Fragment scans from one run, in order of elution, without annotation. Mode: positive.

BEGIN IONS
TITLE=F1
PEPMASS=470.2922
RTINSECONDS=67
88.1131 266
102.1306 97
119.0878 71
284.1864 84
291.2665 79
303.1537 48
371.3261 69
375.3312 91
389.3424 850
393.3345 49
399.3222 50
399.3336 97
407.3571 73
416.3572 90
417.3326 571
434.3587 52
434.3832 58
435.3470 721
452.2917 94
453.2468 71
453.3577 343
470.2863 999
END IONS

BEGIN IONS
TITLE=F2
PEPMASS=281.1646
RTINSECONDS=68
57.0732 61
95.0829 35
121.0317 49
122.0326 38
123.0311 49
133.0647 43
149.0234 585
150.0271 786
151.0284 999
206.0896 55
207.0909 122
225.1001 31
235.2469 34
239.1461 39
281.1635 402
END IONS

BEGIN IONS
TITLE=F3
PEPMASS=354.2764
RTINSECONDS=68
88.1135 999
103.0734 30
175.1333 33
187.1099 50
337.1807 59
337.2780 115
354.2776 643
END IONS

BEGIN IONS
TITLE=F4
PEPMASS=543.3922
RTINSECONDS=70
88.1150 40
100.1132 44
101.1101 62
104.1098 55
146.9809 111
156.1380 98
250.1152 34
291.1631 31
337.2721 45
338.2777 156
360.2634 64
371.2224 31
372.2289 63
440.2221 31
456.2874 730
483.2519 199
484.2466 999
526.1832 161
543.3953 445
END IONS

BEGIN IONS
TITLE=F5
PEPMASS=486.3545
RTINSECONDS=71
88.1137 584
100.1149 140
109.0977 140
119.0862 111
133.0618 77
279.1245 64
279.2657 96
289.2505 81
387.1851 216
391.3665 325
397.3489 133
405.3564 209
405.3778 443
415.3583 778
433.3501 136
433.3636 655
451.3569 91
451.3801 650
469.2586 227
469.3526 124
469.3940 556
486.3547 999
END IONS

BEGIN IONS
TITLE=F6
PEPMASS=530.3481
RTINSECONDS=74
88.0791 42
88.1128 999
100.1152 48
133.0688 45
133.1069 34
179.1395 50
233.1794 44
245.2254 75
249.1087 41
263.2329 119
281.2491 478
297.2493 59
299.2569 129
317.2661 258
389.2673 357
415.2137 42
471.2632 35
479.1934 78
495.3937 108
513.2735 44
513.4125 137
520.3537 80
END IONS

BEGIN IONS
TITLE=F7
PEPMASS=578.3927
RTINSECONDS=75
184.0729 136
502.3280 61
520.3385 999
578.3918 152
END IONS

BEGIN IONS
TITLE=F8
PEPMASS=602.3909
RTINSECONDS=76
184.0722 109
526.3290 53
544.3396 999
602.3902 116
END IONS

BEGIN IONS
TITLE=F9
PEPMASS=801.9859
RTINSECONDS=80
483.2486 213
542.3214 999
543.3239 89
801.9841 276
END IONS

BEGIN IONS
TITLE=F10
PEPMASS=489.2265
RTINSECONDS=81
59.0634 283
105.0681 11
119.0868 23
120.0902 11
133.0636 12
135.0787 13
136.0865 14
249.1093 13
250.1121 21
383.1410 16
415.2227 14
416.2091 82
431.1714 24
433.1206 14
454.3507 11
472.2732 114
472.3271 9
472.3582 12
472.4037 10
489.2271 999
END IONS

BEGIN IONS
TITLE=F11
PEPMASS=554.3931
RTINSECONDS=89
184.0736 171
478.3274 71
496.3381 999
554.3906 145
END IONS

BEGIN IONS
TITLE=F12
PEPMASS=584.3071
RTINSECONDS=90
104.1083 31
184.0729 103
421.2308 52
479.3322 58
496.3393 247
497.3424 999
525.2328 96
549.4481 32
584.3102 563
END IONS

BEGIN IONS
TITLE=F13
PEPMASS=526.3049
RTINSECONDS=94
88.1152 50
89.0613 50
104.1092 178
133.0876 66
184.0728 62
186.0760 34
203.0104 108
262.0797 32
327.2047 80
341.1843 124
385.2815 46
459.2468 266
473.3549 30
475.2238 99
483.2509 43
496.3322 25
496.7788 56
508.3496 25
509.3769 88
509.4253 31
518.3225 596
526.2988 999
END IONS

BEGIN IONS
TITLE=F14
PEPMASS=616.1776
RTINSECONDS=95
262.0845 6
453.1763 7
459.2452 13
475.2152 6
498.1487 11
513.1826 26
518.3207 59
534.2917 54
556.2826 6
557.1599 103
616.1731 999
END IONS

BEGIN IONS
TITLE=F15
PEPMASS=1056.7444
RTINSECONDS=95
459.2466 54
518.3201 999
1013.6476 36
1014.6525 40
1056.7391 590
END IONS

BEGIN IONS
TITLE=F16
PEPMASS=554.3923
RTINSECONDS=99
184.0732 115
478.3277 67
496.3390 999
554.3911 148
END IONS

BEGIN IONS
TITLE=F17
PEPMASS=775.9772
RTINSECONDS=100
104.1071 42
459.2433 25
515.3163 23
518.3177 50
528.3251 108
528.3613 18
528.8135 19
534.2933 22
544.3480 31
614.1594 34
616.1720 238
617.1780 526
714.1862 17
716.2207 22
716.2595 25
716.2847 37
716.3098 17
775.9813 999
END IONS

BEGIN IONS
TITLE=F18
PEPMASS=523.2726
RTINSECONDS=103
86.0973 38
104.1078 225
105.1110 68
124.9994 68
184.0730 999
185.0759 318
340.2929 65
446.2716 33
505.3475 634
521.6916 38
END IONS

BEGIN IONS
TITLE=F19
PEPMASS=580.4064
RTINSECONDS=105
184.0727 100
504.3447 66
522.3547 999
580.4077 163
END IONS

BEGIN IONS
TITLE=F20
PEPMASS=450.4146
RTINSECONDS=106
88.1132 799
415.3202 37
433.1553 218
450.4138 999
END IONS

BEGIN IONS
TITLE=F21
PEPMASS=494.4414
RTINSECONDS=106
86.0987 33
87.0987 23
88.1130 398
125.0012 33
163.0134 26
165.0287 23
228.9989 34
231.0053 26
299.2814 21
435.1679 68
435.2764 133
438.1698 39
438.1836 37
441.3325 41
459.3467 25
476.3759 30
477.2239 87
477.2892 50
492.7866 42
494.4381 999
END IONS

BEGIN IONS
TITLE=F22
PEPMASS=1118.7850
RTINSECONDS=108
485.2657 57
522.3569 45
532.3351 37
544.3362 999
1118.7927 717
END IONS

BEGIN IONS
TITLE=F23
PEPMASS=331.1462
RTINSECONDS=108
91.0558 32
149.0233 39
150.0277 45
203.0811 32
205.1008 73
220.1246 712
223.1464 46
235.1486 999
281.1143 31
313.1408 129
314.1479 86
331.1476 164
END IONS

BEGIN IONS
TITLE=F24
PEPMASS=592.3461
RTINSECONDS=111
101.1087 159
102.1283 999
104.1051 74
229.0044 90
277.2230 87
279.2331 290
435.1657 89
436.1736 250
437.1720 274
447.3589 94
461.3693 105
473.2625 250
476.2966 63
491.2323 84
493.2436 62
532.3344 861
533.2639 84
534.3425 101
539.4310 77
557.4521 887
574.3651 64
575.4521 126
END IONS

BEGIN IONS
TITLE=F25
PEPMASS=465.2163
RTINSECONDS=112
119.0864 66
131.0858 37
167.0632 43
197.0719 58
205.1019 33
207.1174 34
213.0507 47
220.1245 289
223.1475 98
225.0679 67
235.1481 999
237.1635 243
259.0103 88
281.1115 90
299.1195 48
313.1357 90
331.1456 522
412.3282 31
430.3409 32
448.3327 37
448.3583 89
465.2179 491
END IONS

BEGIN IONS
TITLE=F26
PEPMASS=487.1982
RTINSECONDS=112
88.1139 11
171.1416 6
219.0532 126
275.1420 13
319.2251 7
325.2041 5
353.1272 81
428.2886 19
434.3687 14
452.3685 10
470.3983 20
487.1992 999
END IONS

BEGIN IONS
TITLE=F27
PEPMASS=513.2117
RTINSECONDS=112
457.1523 999
513.2147 399
END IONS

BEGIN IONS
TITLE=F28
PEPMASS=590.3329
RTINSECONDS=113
88.1123 25
100.1137 22
183.0401 30
229.0028 114
379.1089 42
435.1714 516
473.2677 67
491.2326 117
510.4374 30
531.2761 16
532.3363 105
590.3356 999
END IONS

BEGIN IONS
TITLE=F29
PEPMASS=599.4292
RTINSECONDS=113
59.0635 70
163.1091 36
184.0770 33
219.1745 68
319.1953 999
470.2326 82
510.3609 41
511.3618 62
512.3622 215
526.2916 82
599.4375 773
END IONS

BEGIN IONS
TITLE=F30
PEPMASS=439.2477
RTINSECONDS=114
107.0865 41
133.0663 58
135.0807 82
159.1160 37
161.1320 34
199.1112 36
207.1024 74
263.1284 56
305.1769 37
319.1931 999
379.2151 175
422.3562 31
439.2466 972
END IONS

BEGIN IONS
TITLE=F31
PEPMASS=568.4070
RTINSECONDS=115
184.0730 117
492.3444 69
510.3546 999
568.4081 159
END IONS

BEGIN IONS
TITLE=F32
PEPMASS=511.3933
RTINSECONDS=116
86.0980 44
104.1081 242
105.1116 73
125.0003 73
184.0734 999
185.0765 359
328.2932 85
434.2751 37
493.3483 676
509.7318 48
END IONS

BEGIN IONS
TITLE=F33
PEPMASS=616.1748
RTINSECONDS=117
89.0604 5
133.0867 15
415.2516 12
416.2548 31
417.2592 38
451.2133 7
498.1459 12
554.3170 9
557.1639 101
599.4564 10
614.2146 6
616.1752 999
END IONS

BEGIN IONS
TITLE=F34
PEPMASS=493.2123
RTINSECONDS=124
215.1427 81
223.0518 129
271.2053 112
279.1145 164
321.0278 236
335.1756 379
377.0912 429
433.1546 999
493.2150 54
END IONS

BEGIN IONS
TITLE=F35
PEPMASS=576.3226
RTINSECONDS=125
88.1139 478
119.0862 108
133.0660 23
263.1277 47
307.1152 15
397.2013 48
411.1785 26
531.2719 290
576.3207 999
END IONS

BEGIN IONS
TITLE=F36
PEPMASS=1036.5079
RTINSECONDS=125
119.0850 42
397.1986 69
411.1793 30
531.2725 999
548.2988 458
1036.5060 359
END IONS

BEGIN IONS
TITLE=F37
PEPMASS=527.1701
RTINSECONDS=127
133.0852 50
184.0726 36
186.0780 31
327.2036 57
328.2062 72
398.0608 33
454.1287 131
457.1558 64
471.1098 89
510.1894 935
510.4061 119
527.1725 999
END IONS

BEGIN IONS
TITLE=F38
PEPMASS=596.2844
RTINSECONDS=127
88.1133 278
279.2284 33
280.2180 37
406.3745 47
417.1613 25
436.3579 82
439.1624 26
462.1323 26
464.3712 39
497.2847 35
536.1895 34
536.2961 99
543.4645 57
560.4548 33
560.4747 75
561.4717 63
561.4911 58
578.4847 194
578.5052 28
579.1798 23
579.4788 47
596.2884 999
END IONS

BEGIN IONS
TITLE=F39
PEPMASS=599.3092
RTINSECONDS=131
69.0473 91
119.0862 126
133.0656 27
263.1314 46
397.1988 69
411.1819 20
531.2727 645
539.2972 71
581.4503 30
582.2434 24
599.3116 999
END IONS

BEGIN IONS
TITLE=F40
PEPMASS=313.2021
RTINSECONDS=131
91.0549 483
149.0233 536
205.0868 130
295.1940 999
END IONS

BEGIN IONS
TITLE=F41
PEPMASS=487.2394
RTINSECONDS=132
133.0420 7
135.1115 8
146.9808 7
151.0518 32
197.0140 9
217.0994 113
219.0548 9
235.1083 231
281.0703 176
341.3053 11
427.2213 13
427.3117 13
430.0887 12
434.3764 10
444.2525 7
469.4122 15
487.2339 999
END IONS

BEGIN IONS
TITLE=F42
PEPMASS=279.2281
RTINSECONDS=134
98.9757 504
121.0284 37
149.0235 999
158.9965 326
159.0332 394
171.0349 41
173.0519 75
196.1112 38
201.0476 540
205.0883 98
219.0578 96
219.0912 136
END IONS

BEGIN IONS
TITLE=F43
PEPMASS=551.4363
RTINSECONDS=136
119.0850 234
120.0892 82
133.0671 47
135.0794 58
184.0726 102
185.0779 31
237.1631 91
238.1646 109
295.1935 662
309.1306 51
400.2087 44
413.1923 43
414.1957 63
491.2337 43
533.4354 70
534.2876 999
551.4343 697
END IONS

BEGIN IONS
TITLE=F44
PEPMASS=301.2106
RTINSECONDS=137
62.0616 16
88.1128 16
127.0855 11
132.9349 7
180.9776 84
188.9975 11
214.1571 64
241.0360 23
255.1153 7
259.1597 7
283.2848 13
284.1511 7
284.1865 10
284.2085 10
284.2681 45
301.2109 999
END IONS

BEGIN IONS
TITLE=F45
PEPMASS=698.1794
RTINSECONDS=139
515.3699 57
521.1423 114
594.1674 183
635.2567 30
638.1550 999
639.3577 43
656.1689 55
698.1799 511
END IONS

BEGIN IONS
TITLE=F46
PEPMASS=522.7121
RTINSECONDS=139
88.1107 197
102.1236 106
104.1055 483
184.0763 999
469.4024 228
504.3437 591
504.3897 472
504.4182 236
505.4042 827
505.4290 296
END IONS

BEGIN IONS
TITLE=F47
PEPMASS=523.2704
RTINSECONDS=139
59.0621 159
104.1079 8
133.0838 13
184.0708 59
185.0737 23
223.1437 15
235.1493 20
331.1400 60
403.2088 64
403.2266 15
413.3326 21
455.1509 5
463.2124 11
463.3035 22
469.3925 28
487.4292 34
505.3363 17
505.4193 101
506.3691 26
523.2690 999
END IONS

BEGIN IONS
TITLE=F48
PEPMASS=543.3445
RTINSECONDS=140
59.0638 13
104.1066 62
133.0867 11
162.9420 14
240.0972 15
316.9501 10
328.2057 17
329.2093 28
330.2094 18
341.3039 38
373.1884 13
459.2188 46
472.4247 11
503.2498 15
504.8026 10
506.2951 28
506.3602 109
508.4555 23
513.8061 55
514.3125 16
526.4253 15
543.3423 999
END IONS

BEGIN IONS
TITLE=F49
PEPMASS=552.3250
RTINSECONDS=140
88.1124 243
184.0716 34
235.1528 18
311.1516 8
331.1433 42
449.2663 14
455.1403 9
496.3328 27
511.1924 26
511.2112 9
524.3743 17
534.4614 10
535.2889 77
535.3931 17
552.3203 999
END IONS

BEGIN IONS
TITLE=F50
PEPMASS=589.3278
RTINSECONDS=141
59.0636 153
531.2773 21
546.3492 9
572.4962 7
589.3259 999
END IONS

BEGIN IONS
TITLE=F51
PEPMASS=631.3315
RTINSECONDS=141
100.1135 75
101.1084 209
104.1080 32
119.0841 63
397.1977 32
398.2018 52
412.1848 47
418.2725 38
487.2800 351
531.2733 81
532.2745 355
546.3528 999
END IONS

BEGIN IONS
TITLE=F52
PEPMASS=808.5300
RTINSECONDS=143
487.2791 208
488.2830 81
543.3446 99
546.3524 999
547.3573 450
808.5330 482
END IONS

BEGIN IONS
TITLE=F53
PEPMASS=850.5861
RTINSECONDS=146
465.2336 103
487.2782 76
546.3530 393
568.3344 45
791.4410 14
850.5879 999
END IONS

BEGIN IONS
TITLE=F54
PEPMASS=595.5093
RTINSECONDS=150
185.1170 54
263.2443 57
279.2315 95
293.2440 43
315.2573 35
316.2034 71
357.3478 33
391.3566 111
392.3575 39
405.3649 155
421.3719 61
435.3456 192
449.3685 47
463.3770 43
523.4362 37
535.2421 46
535.3638 36
541.4666 93
559.4708 478
560.4775 297
577.4814 999
578.4810 145
END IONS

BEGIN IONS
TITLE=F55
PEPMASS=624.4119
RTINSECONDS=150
59.0628 126
88.1148 31
135.1177 10
175.1461 11
184.0745 6
207.0306 18
291.1996 7
359.7389 8
504.2924 37
526.2816 38
543.4752 29
564.4104 39
571.4300 49
589.4584 10
589.4793 108
606.4644 10
607.3284 20
607.4797 10
624.4094 999
END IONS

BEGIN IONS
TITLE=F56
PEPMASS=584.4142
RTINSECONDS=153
219.1745 999
220.1779 772
END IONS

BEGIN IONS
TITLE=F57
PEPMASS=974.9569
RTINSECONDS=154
581.2420 139
637.3047 999
638.3048 144
639.3076 51
640.3056 31
654.3337 167
655.3409 54
659.2861 762
660.2864 89
966.4422 40
974.9589 666
END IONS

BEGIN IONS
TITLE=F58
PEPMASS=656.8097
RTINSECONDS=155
525.1806 88
526.1796 37
527.1873 69
581.2405 355
582.2465 106
583.2487 294
584.2484 181
637.3041 999
638.3099 123
639.3097 730
640.3125 560
648.2935 44
654.3304 140
656.8058 348
END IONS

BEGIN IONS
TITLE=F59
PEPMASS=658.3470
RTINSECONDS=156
528.1861 43
582.2471 46
583.2408 38
584.2518 111
585.2531 231
637.3032 57
638.3070 82
639.3073 99
640.3113 77
641.3159 999
658.3394 299
END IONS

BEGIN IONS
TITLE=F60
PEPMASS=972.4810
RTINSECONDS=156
581.2424 170
637.3032 999
638.3097 155
654.3303 370
655.3336 44
972.4784 251
END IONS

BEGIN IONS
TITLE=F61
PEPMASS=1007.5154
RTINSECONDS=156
88.1132 43
369.2979 66
370.3032 60
581.2437 131
637.3046 999
638.3033 104
654.3304 254
659.2813 37
724.4066 767
725.4111 61
947.5066 77
1007.5140 260
END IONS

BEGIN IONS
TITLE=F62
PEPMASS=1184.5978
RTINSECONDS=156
397.1998 57
411.1762 34
531.2730 999
548.2990 128
637.3035 73
1184.5975 414
END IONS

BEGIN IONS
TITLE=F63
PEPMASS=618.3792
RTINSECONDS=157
88.1134 355
119.0869 13
340.2523 12
531.2756 55
618.3784 999
END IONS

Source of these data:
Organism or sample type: Homo sapiens
Clinical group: healthy control
Method: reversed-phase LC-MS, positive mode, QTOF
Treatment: rest
Material: plasma
Title: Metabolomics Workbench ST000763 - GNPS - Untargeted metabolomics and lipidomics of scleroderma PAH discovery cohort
